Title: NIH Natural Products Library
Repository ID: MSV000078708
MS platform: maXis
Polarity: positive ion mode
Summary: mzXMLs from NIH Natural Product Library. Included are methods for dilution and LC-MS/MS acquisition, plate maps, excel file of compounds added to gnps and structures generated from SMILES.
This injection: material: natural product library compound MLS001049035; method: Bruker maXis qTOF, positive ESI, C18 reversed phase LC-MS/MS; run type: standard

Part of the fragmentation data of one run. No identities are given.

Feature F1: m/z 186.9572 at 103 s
mz,intensity
113.9613,37
118.9678,100
131.9489,36
174.8956,35

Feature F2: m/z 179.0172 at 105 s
mz,intensity
101.9532,100
140.9486,81

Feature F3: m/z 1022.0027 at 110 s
mz,intensity
304.1696,5
348.8289,42
359.0167,23
365.3991,59
382.3733,37
665.2238,35
684.6491,32
696.7106,36
737.7213,25
849.5994,33
901.9960,20
938.2166,36
941.3648,32
943.9877,100
944.9680,30
945.0383,17
945.9991,33
948.7864,41

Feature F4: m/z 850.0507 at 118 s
mz,intensity
187.0388,29
311.7147,40
409.0500,5
523.7672,43
607.9425,37
656.6787,28
807.9653,32
808.0201,100

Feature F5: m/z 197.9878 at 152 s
mz,intensity
131.9921,42
134.9421,37
138.9692,54
156.9608,49
170.0754,44
174.9724,100

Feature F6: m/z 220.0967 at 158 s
mz,intensity
112.8613,43
121.9736,55
132.0793,33
147.0732,47
148.0735,53
149.0761,49
158.0377,36
181.9214,33
188.0743,39
203.9569,14
205.0748,100

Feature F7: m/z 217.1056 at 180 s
mz,intensity
118.0659,30
120.0819,19
130.0447,22
146.0661,33
147.0491,19
147.0679,27
148.0791,22
160.9080,21
176.0425,23
177.0607,22
188.0417,24
194.9044,16
204.0621,27
204.2526,10
205.0734,100

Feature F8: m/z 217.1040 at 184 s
mz,intensity
106.0655,22
107.0496,24
118.0640,22
118.0683,18
119.0504,21
119.0706,20
120.0798,22
121.0501,21
122.0594,26
128.0686,26
135.0697,18
147.0500,32
148.0739,29
149.0762,26
160.0684,24
168.9228,17
175.0618,20
176.0739,17
177.0554,18
182.1686,31
188.0413,22
205.0747,100

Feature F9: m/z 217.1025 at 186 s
mz,intensity
104.0514,15
104.0661,15
118.0651,39
119.0746,13
120.0818,24
131.0519,24
132.0678,13
133.0302,16
143.0818,17
147.0692,25
148.0773,48
160.0783,13
175.0350,13
176.0423,15
176.0687,21
179.9456,16
186.9250,15
187.0711,14
189.0489,25
195.0487,13
200.0080,14
205.0726,100

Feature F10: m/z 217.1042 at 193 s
mz,intensity
102.0438,5
104.0494,4
106.0653,3
118.0652,16
119.0733,7
120.0810,11
121.0901,10
130.0417,4
146.0395,5
147.0681,9
148.0753,18
149.0860,4
159.0707,6
174.0318,6
175.0632,7
176.0737,14
177.0545,9
188.0466,7
188.0719,7
189.0866,4
204.0660,14
205.0743,100

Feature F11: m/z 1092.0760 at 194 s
mz,intensity
133.9845,30
171.0606,33
171.1004,100
219.0901,36
375.2488,32
376.8872,4
409.9431,27
562.1640,28
671.1332,27
715.6426,18
771.3611,29
786.9495,48
793.8878,28
821.5920,30
899.2462,25

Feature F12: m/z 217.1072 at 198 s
mz,intensity
102.0478,15
103.0555,13
110.0583,14
117.0587,12
118.0671,23
119.0481,19
120.0797,32
121.0913,13
122.0616,12
131.0543,12
132.0461,13
133.9800,16
134.0583,11
147.0418,14
147.0611,27
147.0782,12
148.0735,24
176.0662,17
177.0563,12
188.0552,16
205.0013,14
205.0734,100

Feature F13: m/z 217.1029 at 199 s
mz,intensity
102.0458,21
117.0673,21
118.0647,25
119.0786,22
120.0819,22
120.1059,24
121.0883,41
122.0616,21
123.0840,24
130.0674,31
134.0607,26
147.0701,45
148.0798,44
149.0932,29
161.0545,20
162.0943,20
163.8601,27
175.0589,41
177.0619,27
196.8850,37
204.9017,23
205.0728,100

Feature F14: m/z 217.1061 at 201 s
mz,intensity
97.9934,27
118.0665,9
118.1314,12
127.1602,16
144.9569,21
146.0589,14
146.9381,10
147.0635,20
148.0889,26
167.8999,22
174.0308,24
175.0642,20
177.0579,54
179.0685,20
188.0471,26
192.0723,19
202.0485,16
204.0694,21
204.1418,20
205.0743,100
212.2251,22

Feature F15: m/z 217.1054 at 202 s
mz,intensity
102.0539,31
106.0614,27
118.0644,24
129.0909,23
131.0453,13
138.9505,26
146.0602,33
148.0743,25
151.9403,13
159.8432,3
161.0495,28
176.0581,27
177.0528,33
177.0846,21
188.0472,27
194.9989,27
195.0990,8
202.0514,29
205.0738,100

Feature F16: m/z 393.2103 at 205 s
mz,intensity
122.9472,13
168.9176,16
171.8115,20
209.8947,11
210.1225,7
235.1195,14
245.1238,11
250.3143,16
258.1428,13
306.0137,18
309.2112,11
327.2275,22
393.2125,100

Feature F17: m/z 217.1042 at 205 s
mz,intensity
118.0679,52
131.0475,43
134.0054,49
145.0336,44
147.0721,70
175.0590,41
177.0528,37
204.0609,38
205.0751,100

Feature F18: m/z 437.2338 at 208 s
mz,intensity
123.0774,14
196.9073,13
212.9099,14
230.9268,12
257.9221,14
281.0154,9
292.9128,10
295.1823,11
337.0276,9
337.2140,9
363.1880,10
374.8447,15
377.7287,5
437.2350,100

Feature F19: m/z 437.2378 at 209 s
mz,intensity
130.8994,32
192.8923,17
227.1137,40
233.8759,24
234.0799,20
246.9531,32
258.9107,46
264.0018,37
266.9007,39
284.8922,15
313.2171,29
333.1112,32
335.0101,30
377.8640,34
401.1543,21
437.2324,100

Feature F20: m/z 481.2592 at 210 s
mz,intensity
183.0615,12
186.0411,13
219.0876,17
220.9386,15
239.8766,11
254.9581,11
287.1474,14
288.9038,12
293.9527,13
300.8791,11
300.9101,10
303.1619,15
311.9399,13
324.8843,13
332.9551,16
355.1315,11
365.2163,14
379.1148,11
401.7287,16
410.8955,11
437.8371,16
481.2644,100

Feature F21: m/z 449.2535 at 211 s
mz,intensity
100.0771,31
101.0791,28
121.0610,31
126.0952,69
128.1074,28
130.0640,37
181.0903,35
200.1324,47
201.1443,31
209.1140,29
227.1180,26
250.1246,100
261.1051,29
273.1151,28
275.1080,32
286.9687,30
288.1011,35
289.1086,39
293.1139,40
345.1620,31
388.0880,27
405.2187,27

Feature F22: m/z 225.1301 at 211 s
mz,intensity
98.0920,32
114.0358,24
115.0903,27
116.9705,21
128.1069,26
133.9755,34
140.0485,24
156.9787,23
162.9773,29
167.0783,28
177.0395,31
180.0847,29
193.0887,23
204.0824,53
205.0899,45
206.0973,83
207.1022,34
216.0901,22
217.0885,100
218.0996,67
220.0992,23
221.0895,25

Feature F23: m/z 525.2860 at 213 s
mz,intensity
135.0906,15
226.0115,13
237.7669,14
238.8668,23
274.9432,9
304.8347,22
305.9129,16
308.9349,18
314.8292,11
328.8281,16
344.1535,15
369.8907,17
374.0286,18
393.2100,13
397.0514,21
426.0694,17
428.8593,18
429.9811,19
475.9205,18
519.9754,9
523.2568,14
525.2881,100

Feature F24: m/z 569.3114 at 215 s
mz,intensity
133.0304,42
136.0615,32
141.1176,27
189.9434,26
231.0601,29
297.1554,26
326.8281,28
332.9516,29
355.2067,28
361.0862,34
366.0613,32
374.8141,33
405.2269,44
415.3779,56
426.2213,32
436.8092,33
448.8079,38
454.3695,46
457.8976,34
459.9655,29
514.8189,31
569.3145,100

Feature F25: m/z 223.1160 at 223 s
mz,intensity
101.9514,58
102.0921,72
102.9829,100
118.9635,78
128.1091,72
134.0654,94
152.9552,82
156.9663,70
175.0511,78
179.9619,78
185.8918,86
197.0526,46
197.1169,68
200.9919,98
201.8704,60
207.0870,82
214.0587,58
214.8194,32

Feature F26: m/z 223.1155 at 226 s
mz,intensity
99.9615,77
100.0720,100
102.0880,36
128.1076,66
138.9741,100
143.0009,86
148.0717,61
177.0632,64
179.0657,75
184.9675,75
202.0661,89
203.0795,75
204.0876,98
212.9795,91
216.0841,91
221.0923,84

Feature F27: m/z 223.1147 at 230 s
mz,intensity
98.0783,54
98.9653,75
100.0812,60
101.0772,63
101.9515,100
102.0942,76
116.9749,34
119.1570,66
125.0127,87
128.1048,99
131.9767,21
138.9711,81
139.9545,41
147.0663,49
147.0976,51
164.0388,44
167.1274,44
203.0742,68
204.0795,81
209.0078,50

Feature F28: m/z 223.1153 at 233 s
mz,intensity
95.8869,57
100.0764,75
101.8850,49
102.1001,43
120.9493,44
128.0888,43
128.1091,100
137.0592,59
145.1367,43
166.8828,45
176.0504,34
177.0580,46
178.1561,35
192.0695,47
194.9461,61
200.1293,47
201.0624,30
203.0739,38
205.0812,38
206.0771,38
207.0697,51

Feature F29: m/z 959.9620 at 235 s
mz,intensity
158.9672,58
220.9294,26
252.0614,30
393.1412,100
394.1530,34
403.0657,28
403.1118,41
406.0359,24
454.9714,33
489.8263,35
511.1758,40
534.9208,39
539.0624,41
571.1375,31
611.9081,18
630.6595,30
709.5757,35
775.7291,41
779.8254,22
844.6740,31
887.7236,27
889.6162,39

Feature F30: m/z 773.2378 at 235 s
mz,intensity
158.9647,13
212.1031,10
228.2186,10
249.1251,8
259.1891,8
327.2234,9
343.0904,13
378.8703,8
392.7318,9
393.1440,100
394.1531,24
395.1415,10
401.2616,6
403.0862,51
487.1524,10
489.8137,8
494.0779,8
558.9883,10
617.9094,8
662.8275,16
691.8480,7
731.1989,8

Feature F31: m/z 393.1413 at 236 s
mz,intensity
133.0279,32
144.9951,29
149.0263,39
178.0578,23
205.0184,11
220.0518,25
254.0181,17
254.9484,35
272.0233,9
281.0219,34
324.1132,35
326.1372,23
347.6584,25
393.1368,100

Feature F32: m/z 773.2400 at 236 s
mz,intensity
117.8956,8
121.1069,6
148.0548,6
187.0222,10
232.9879,7
272.0201,6
320.8430,8
393.1405,100
393.7898,6
394.1429,31
395.1550,5
395.8620,6
401.6925,7
403.0885,23
404.0902,18
404.2454,7
409.1220,5
512.9775,5
547.0678,6
585.0098,7
645.1313,6
741.8993,7

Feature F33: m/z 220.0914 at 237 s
mz,intensity
100.0889,56
107.9699,79
120.0840,69
128.1045,79
145.1246,96
148.0669,52
175.0509,54
176.0477,58
177.0579,15
178.0710,65
201.9918,58
203.0596,77
204.8759,98
205.0714,100
215.0672,63
217.0888,75

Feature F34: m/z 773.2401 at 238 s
mz,intensity
133.0233,5
149.0615,4
151.0827,4
249.0969,6
257.0214,4
270.1457,4
273.1570,3
292.7866,5
316.2075,5
347.2285,4
373.9280,5
388.2132,4
392.6847,5
393.1434,100
394.1483,29
395.1440,8
403.0926,19
404.0853,13
416.8755,4
454.0509,5
476.8625,4
491.1053,5

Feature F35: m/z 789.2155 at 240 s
mz,intensity
120.0840,31
235.2872,27
283.1512,35
298.1509,38
393.1501,30
404.0775,35
409.1185,92
410.1000,33
410.1268,66
410.1653,39
418.9868,36
419.0685,100
420.0644,51
421.0459,36
428.1090,32
474.7700,42
478.0846,31
512.5674,35
557.1127,35
587.8824,33
609.7639,33
679.0563,31

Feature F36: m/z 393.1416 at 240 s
mz,intensity
105.0389,25
127.0890,30
133.0234,25
149.0276,62
149.0700,38
165.0393,31
168.0495,35
184.0538,29
187.0332,24
194.9155,30
212.9216,24
231.9048,27
237.8680,26
243.0621,25
244.0748,24
300.0304,37
311.0547,26
319.1307,27
324.1636,33
327.1446,30
364.1065,26
393.1378,100

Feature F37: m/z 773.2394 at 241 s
mz,intensity
296.9700,2
319.0987,2
335.2215,2
340.3461,2
388.3900,2
392.9129,2
393.0881,2
393.1424,100
394.1489,23
394.9323,2
395.0622,2
395.1482,4
403.0888,18
403.1435,2
404.0910,5
767.0681,3

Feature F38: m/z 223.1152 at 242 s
mz,intensity
97.9008,20
100.0773,100
100.8570,20
101.0790,31
109.9916,22
128.0618,20
128.1068,92
144.0047,25
159.0201,20
173.9783,20
178.0791,22
182.1094,20
184.9675,23
189.0749,21
196.1288,21
201.0570,22
202.0668,22
204.0824,24
205.0829,19
207.0611,25
209.1081,23
220.0961,21

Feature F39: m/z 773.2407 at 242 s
mz,intensity
115.0347,3
125.0125,3
240.2713,3
288.1498,3
303.1444,2
304.9317,3
308.8226,3
355.6829,3
376.8472,3
385.9657,3
393.1447,100
393.3358,4
394.1483,25
395.1456,6
396.4088,3
403.0912,26
404.0899,7
404.1756,5
405.1033,3
419.0037,3
500.0508,3
524.9289,3

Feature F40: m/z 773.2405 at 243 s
mz,intensity
254.1008,2
332.0475,2
371.1645,2
393.1429,100
394.1449,22
395.1566,4
403.0907,35
404.0934,11
404.1613,5
405.0905,4
534.0697,2

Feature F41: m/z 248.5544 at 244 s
mz,intensity
111.0918,49
119.0155,46
122.0351,44
124.0131,45
133.0293,100
133.0670,50
136.0045,72
140.0555,49
147.0273,48
157.0559,52
168.0391,52
173.0606,82
182.0529,52
183.0674,46
187.0798,50
191.0557,57
195.0623,46
202.0625,51
205.0621,87
207.0467,55
214.0706,62
223.0673,45

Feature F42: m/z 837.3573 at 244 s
mz,intensity
128.1248,24
384.4655,17
393.1475,100
394.1420,40
405.2664,18
409.1091,20
425.2188,18
426.1509,21
429.1019,18
436.3471,17
438.1266,18
445.2305,17
453.0983,19
465.0540,16
466.8929,19
467.0856,16
467.2047,74
468.2129,52
485.2260,19
555.0381,17
562.5610,18
779.2255,17

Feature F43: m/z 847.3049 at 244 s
mz,intensity
195.0905,8
306.7903,8
326.1120,9
355.6940,10
358.2285,7
371.1851,7
379.9791,8
380.2814,9
381.0196,7
383.1515,8
390.1297,14
393.1440,100
394.1441,16
395.1416,9
403.0778,8
409.1074,7
427.1047,8
451.9074,9
468.2117,14
472.0995,9
477.2102,8
558.0995,7

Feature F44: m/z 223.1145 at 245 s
mz,intensity
98.0998,13
100.0770,97
100.1168,17
102.0980,22
128.1082,100
129.1119,28
138.0582,15
138.9812,14
175.0562,23
179.9831,14
188.1972,13
190.0666,13
202.0725,12
203.0705,24
204.0813,19
214.0674,13
216.0662,13
217.0536,14
217.0888,20
218.0576,12
218.0870,12
220.0784,12

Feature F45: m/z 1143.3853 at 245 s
mz,intensity
174.9219,8
179.2043,7
210.0647,8
259.9460,8
341.3307,7
352.1782,7
393.1396,100
394.1462,43
394.6750,7
395.1613,7
403.0960,11
404.0815,8
404.1120,8
404.1694,7
417.2373,8
424.9850,8
438.4200,7
463.3261,7
542.0473,7
570.0396,8
753.5402,8
775.9124,7

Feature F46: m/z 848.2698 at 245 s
mz,intensity
248.1617,31
258.0914,31
261.2215,25
364.9347,32
365.8820,23
383.9194,24
393.1390,100
394.1378,41
395.1553,23
403.0864,38
404.0915,51
410.1089,23
427.1541,30
443.0747,23
467.0263,59
467.2047,74
468.2066,45
469.1190,29
469.2095,28
473.0975,50
500.0507,25
599.2627,25

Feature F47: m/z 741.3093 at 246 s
mz,intensity
240.9041,40
284.0965,36
308.9730,36
316.0413,40
341.0623,43
354.1366,63
370.8248,36
371.1604,100
372.1636,50
393.1276,39
393.1677,73
398.0867,47
403.0932,37
411.0204,44
416.8025,36
427.1336,47
467.2113,40
489.8140,46
537.9820,41
566.9315,37
614.8315,38
662.8535,43

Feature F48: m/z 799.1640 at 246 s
mz,intensity
265.0602,25
273.1077,37
310.0935,29
344.1470,34
384.8989,39
393.1326,35
403.0959,55
415.0774,27
419.0788,100
420.0635,46
421.0681,26
424.3780,26
425.8759,29
479.4433,29
480.0623,26
485.0201,27
538.0466,33
561.4902,34
567.2632,41
569.0137,31
680.9974,34
715.9790,32

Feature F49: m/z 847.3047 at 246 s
mz,intensity
109.0626,13
216.9451,12
221.2788,13
228.2338,16
241.8874,13
334.1872,13
378.3090,14
393.1452,29
394.1414,13
395.1338,15
403.0926,60
404.0970,30
409.1113,16
420.0513,15
467.2083,100
468.2096,23
480.2150,15
529.1186,15
632.3804,14
678.5378,13
706.0339,14
758.9532,14

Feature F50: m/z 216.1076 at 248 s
mz,intensity
99.1196,74
99.8541,71
100.0781,69
107.9678,50
112.0424,81
115.0795,55
128.0077,57
128.0482,100
128.1068,67
136.0706,84
168.9226,67
177.0659,45
178.0657,84
195.9138,48
200.9917,74
203.0733,60
204.0880,91
205.0840,66
214.0643,62

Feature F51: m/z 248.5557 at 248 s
mz,intensity
105.0328,51
120.0164,33
121.9956,71
132.9614,36
133.0301,100
134.9077,20
140.0037,35
143.0485,64
148.0380,40
162.0637,44
166.0302,34
174.0622,27
182.0530,58
184.0402,57
185.9839,52
194.1187,54
199.0776,23
202.0512,32
205.0355,46
214.0410,37
222.0432,22
224.0704,37

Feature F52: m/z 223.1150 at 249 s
mz,intensity
100.0764,100
102.0913,17
128.1080,60
132.0451,12
136.8171,12
142.0530,14
145.1008,11
176.0677,13
177.0687,12
180.8681,14
185.9081,12
189.0721,12
193.0843,13
198.0849,12
203.0679,16
204.0855,49
209.0133,11
214.0697,19
215.0597,20
216.0852,13
217.0822,25
217.2621,14

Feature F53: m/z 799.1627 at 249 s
mz,intensity
156.9488,8
167.0989,9
257.0536,8
261.1124,7
293.8675,10
316.1477,8
343.0724,9
364.9160,8
371.0705,9
393.0677,9
395.0629,8
403.0936,28
418.1774,10
419.0662,100
420.0663,23
421.0656,7
459.0396,8
469.0849,8
482.0402,8
522.8975,8
569.0332,8
637.9888,7

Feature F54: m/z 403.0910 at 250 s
mz,intensity
105.0361,21
130.0288,16
166.0688,20
189.0611,17
202.0206,17
240.9104,17
246.0564,16
247.9989,18
252.0657,34
255.0535,15
256.0686,22
257.0407,19
272.0216,15
281.0655,16
290.0349,15
301.0656,22
311.0548,18
321.0536,19
344.8146,19
370.1011,16
394.0824,16
403.0962,100

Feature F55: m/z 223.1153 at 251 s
mz,intensity
100.0769,100
118.0298,11
128.1088,100
141.0419,10
150.8237,11
152.9084,12
161.0242,12
163.0815,10
175.9713,10
179.0685,10
181.0047,10
187.1939,12
201.0596,11
202.0637,18
203.0746,14
204.0766,17
207.0698,11
214.0643,17
215.0651,11
216.0856,12
217.0852,16

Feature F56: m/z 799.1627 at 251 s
mz,intensity
170.0706,14
269.0349,13
269.8876,17
284.8990,13
339.1319,14
369.0565,16
403.0904,38
405.4151,17
417.2458,15
418.9224,19
419.0697,100
420.0701,53
421.0551,23
421.0893,26
422.0895,16
425.0756,13
467.0826,18
471.9125,13
478.0154,16
552.9542,14
595.0610,15
770.9261,14

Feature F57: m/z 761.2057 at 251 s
mz,intensity
118.1076,10
131.0407,10
133.0292,100
134.0363,13
173.1943,7
198.0541,7
252.0638,25
253.0725,8
270.0723,15
280.0687,7
284.7545,7
363.0947,7
375.0645,7
381.1040,21
381.2531,6
382.1111,13
383.1138,7
395.1064,7
400.0869,10
403.0891,9
506.5387,8
712.6497,7

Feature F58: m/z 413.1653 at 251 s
mz,intensity
128.1073,54
132.8560,13
133.0307,34
145.1351,17
146.1370,17
214.7610,11
223.1158,38
224.1149,13
230.0866,22
253.0643,16
258.0820,20
259.0793,14
273.1028,100
274.1107,51
291.1132,71
291.1479,26
292.1202,20
301.0991,23
319.1078,18
330.1225,17
358.1560,21
359.1562,16

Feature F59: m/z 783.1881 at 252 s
mz,intensity
148.9473,9
183.9646,7
230.9267,8
255.0406,7
293.9013,9
300.7201,7
329.9113,8
395.1417,7
400.2101,8
403.0916,100
404.0911,28
405.1075,10
407.0475,8
421.0923,7
437.0709,9
449.1111,8
467.2156,7
473.0110,10
482.0573,8
532.0067,7
672.3928,9
712.3835,10

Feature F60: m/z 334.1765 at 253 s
mz,intensity
103.0900,34
107.0617,48
108.0703,49
117.0458,43
119.0612,48
130.9268,45
133.0417,75
134.0423,36
135.0512,31
147.0580,100
161.0343,32
163.1258,50
165.1212,30
175.0827,37
179.0479,48
189.1049,46
190.1134,31
190.8936,38
263.9049,50
